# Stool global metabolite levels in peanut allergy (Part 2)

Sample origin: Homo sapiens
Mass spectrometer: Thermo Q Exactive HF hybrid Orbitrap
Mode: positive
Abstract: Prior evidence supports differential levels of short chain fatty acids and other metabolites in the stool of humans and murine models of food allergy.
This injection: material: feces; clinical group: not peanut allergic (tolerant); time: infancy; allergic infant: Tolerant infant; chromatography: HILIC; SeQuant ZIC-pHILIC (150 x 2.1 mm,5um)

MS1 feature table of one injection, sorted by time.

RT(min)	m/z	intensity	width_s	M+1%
2.99	197.1540	1.3e5	24	-
2.99	121.0651	1.3e5	19	-
2.99	797.4990	1.3e5	21	-
2.99	354.2864	1.2e5	47	-
2.99	335.2971	1.1e5	14	-
2.99	327.1991	1.0e5	9	-
2.99	586.2072	9.8e4	11	-
2.99	129.0551	9.8e4	16	-
2.99	330.1151	9.6e4	11	-
2.99	302.2318	9.5e4	13	-
2.99	151.1123	9.4e4	20	-
2.99	601.0458	9.3e4	19	-
2.99	272.2215	9.0e4	14	-
2.99	665.4219	8.7e4	19	-
2.99	243.1959	8.4e4	18	-
2.99	308.2810	8.3e4	13	-
2.99	147.0658	8.1e4	14	-
2.99	111.0447	8.0e4	12	-
2.99	593.7117	7.9e4	14	-
2.99	275.2002	7.7e4	11	-
2.99	333.2041	7.7e4	25	-
2.99	376.2608	7.6e4	16	-
2.99	207.1745	7.2e4	18	-
2.99	294.2276	7.2e4	11	-
2.99	133.1018	7.1e4	16	-
2.99	315.1949	7.1e4	9	-
2.99	349.2365	7.0e4	11	-
2.99	493.3566	6.6e4	12	-
2.99	578.7042	6.3e4	11	66
3.02	347.2227	5.2e5	15	18
3.02	315.2540	4.6e5	17	-
3.02	258.2071	2.0e5	17	-
3.02	294.1713	1.7e5	13	-
3.02	318.2712	1.5e5	16	-
3.02	246.0990	1.5e5	11	-
3.02	841.5246	1.4e5	15	67
3.02	300.2914	1.2e5	14	-
3.02	200.1178	1.2e5	16	-
3.02	291.1972	1.2e5	13	-
3.02	885.5500	1.0e5	21	82
3.02	235.1332	9.5e4	18	-
3.02	908.0648	9.2e4	18	-
3.02	365.2704	8.8e4	11	-
3.02	863.5376	8.6e4	12	99
3.02	443.3513	8.3e4	12	-
3.02	116.0711	8.2e4	28	-
3.02	477.3559	7.9e4	16	-
3.02	365.2311	7.7e4	15	-
3.02	295.1921	7.2e4	19	-
3.02	149.1331	7.0e4	23	-
3.02	382.2588	6.9e4	15	-
3.02	348.2885	6.9e4	14	-
3.02	341.2705	6.4e4	11	-
3.05	338.2341	2.7e5	14	29
3.05	210.1353	2.3e5	13	-
3.05	364.2501	2.0e5	18	-
3.05	364.2533	1.9e5	19	-
3.05	339.2517	1.9e5	16	-
3.05	294.1692	1.8e5	13	-
3.05	239.1644	1.7e5	22	-
3.05	239.1278	1.6e5	19	-
3.05	314.2411	1.3e5	17	-
3.05	359.1820	1.2e5	15	-
3.05	537.6747	1.1e5	11	70
3.05	269.2124	9.8e4	21	-
3.05	302.2341	9.1e4	19	-
3.05	657.3867	8.7e4	19	-
3.05	593.5402	8.5e4	16	-
3.05	143.1073	8.1e4	10	-
3.05	753.4699	7.4e4	26	78
3.05	709.4462	7.3e4	19	-
3.05	511.3629	7.1e4	19	-
3.05	481.3525	7.0e4	13	-
3.05	267.1857	6.9e4	13	-
3.05	673.4263	6.3e4	14	-
3.08	380.1932	4.6e5	13	24
3.08	321.2061	4.5e5	16	22
3.08	218.0673	2.5e5	13	-
3.08	338.2317	2.5e5	15	31
3.08	194.1407	2.5e5	11	-
3.08	330.2171	2.0e5	13	-
3.08	246.1486	1.9e5	11	-
3.08	223.1696	1.4e5	28	-
3.08	183.0786	1.2e5	14	-
3.08	365.2339	9.9e4	16	-
3.08	550.3398	9.1e4	18	-
3.08	775.4883	8.4e4	16	-
3.08	215.1651	8.1e4	7	-
3.08	615.7282	7.8e4	15	-
3.08	121.1019	7.7e4	18	-
3.08	333.2072	7.6e4	16	-
3.08	493.3508	7.4e4	23	-
3.08	358.2695	7.1e4	10	-
3.11	370.2210	2.2e5	17	-
3.11	370.2243	2.0e5	14	-
3.11	335.1868	2.0e5	11	-
3.11	213.1490	1.6e5	9	-
3.11	550.3447	1.5e5	15	-
3.11	239.1289	1.2e5	13	-
3.11	215.1581	1.2e5	18	-
3.11	90.0921	1.0e5	34	-
3.11	267.0622	9.7e4	13	-
3.11	173.1176	9.6e4	25	-
3.11	213.0914	9.3e4	11	-
3.11	819.5109	9.0e4	21	-
3.11	310.1651	9.0e4	12	-
3.11	523.0007	9.0e4	19	-
3.11	267.1592	8.8e4	16	-
3.11	330.1177	8.7e4	13	-
3.11	611.0569	8.6e4	21	-
3.11	181.1226	7.4e4	17	-
3.11	167.1071	7.4e4	17	-
3.11	351.2152	7.4e4	15	-
3.11	272.1284	6.7e4	9	-
3.14	258.1492	3.9e5	19	-
3.14	295.1810	3.4e5	17	-
3.14	656.3857	2.8e5	19	-
3.14	211.1334	2.6e5	22	-
3.14	338.2036	2.5e5	17	-
3.14	301.1792	1.4e5	14	-
3.14	228.1962	1.2e5	10	-
3.14	183.1020	1.2e5	18	-
3.14	359.1851	1.2e5	7	-
3.14	224.1282	1.2e5	12	-
3.14	163.1122	1.1e5	14	-
3.14	328.1558	1.1e5	12	-
3.14	251.1282	9.6e4	12	-
3.14	493.6504	9.4e4	26	-
3.14	542.4059	8.4e4	28	-
3.14	300.2539	8.1e4	23	-
3.14	237.1856	8.1e4	10	-
3.14	358.2381	8.0e4	20	-
3.14	423.7748	7.9e4	9	-
3.14	274.2012	7.4e4	28	-
3.14	253.1802	7.4e4	14	-
3.14	525.3792	7.2e4	20	-
3.14	304.2488	6.9e4	21	-
3.14	251.2009	6.9e4	19	-
3.14	219.1383	6.6e4	14	-
3.17	88.0223	3.6e5	17	-
3.17	73.0655	2.0e5	10	-
3.17	333.2639	2.0e5	15	-
3.17	401.7617	1.5e5	12	-
3.17	131.1070	1.4e5	10	-
3.17	319.1660	1.3e5	10	-
3.17	327.1999	1.2e5	14	-
3.17	237.1486	1.2e5	32	-
3.17	499.3648	1.1e5	15	-
3.17	354.2293	9.9e4	17	-
3.17	353.1948	9.5e4	16	-
3.17	234.1340	8.5e4	13	-
3.17	655.4171	8.2e4	20	-
3.17	317.2166	7.6e4	10	-
3.17	355.2475	7.2e4	19	-
3.17	265.1803	6.6e4	15	-
3.17	285.1690	6.4e4	10	-
3.19	220.0465	2.5e5	12	-
3.19	211.0967	2.2e5	8	-
3.19	241.1807	1.8e5	21	-
3.19	130.0326	1.5e5	10	-
3.19	335.1841	1.4e5	19	-
3.19	335.7237	1.4e5	9	-
3.19	507.3718	1.2e5	14	-
3.19	285.2061	1.1e5	19	-
3.19	149.0601	9.8e4	10	-
3.19	731.4590	9.7e4	23	-
3.19	452.3755	8.5e4	23	-
3.19	478.9764	8.0e4	19	-
3.19	487.3436	7.8e4	12	-
3.19	538.3746	6.5e4	12	-
3.22	584.3543	4.7e5	17	-
3.22	468.3344	3.3e5	24	29
3.22	163.1332	3.2e5	19	-
3.22	251.1852	2.1e5	8	-
3.22	180.1597	2.1e5	13	-
3.22	606.3733	2.1e5	12	73
3.22	628.3826	1.8e5	15	92
3.22	784.4880	1.6e5	15	-
3.22	363.2205	1.4e5	8	-
3.22	552.3507	1.3e5	23	-
3.22	351.1558	1.3e5	12	-
3.22	255.0079	1.2e5	11	-
3.22	496.3614	1.2e5	10	-
3.22	270.0400	1.2e5	8	-
3.22	418.2132	1.1e5	10	-
3.22	239.0304	1.1e5	15	-
3.22	326.7109	1.0e5	13	-
3.22	312.2259	9.8e4	17	-
3.22	444.3311	9.7e4	13	-
3.22	249.1852	8.5e4	33	-
3.22	672.4097	8.3e4	11	-
3.22	540.3911	8.3e4	32	-
3.22	386.2748	8.1e4	7	-
3.22	283.1912	7.8e4	8	-
3.25	295.1536	4.8e5	10	-
3.25	279.1589	4.2e5	12	-
3.25	401.2604	3.9e5	17	28
3.25	187.1444	3.4e5	13	-
3.25	468.3302	3.0e5	24	-
3.25	220.1447	2.9e5	12	-
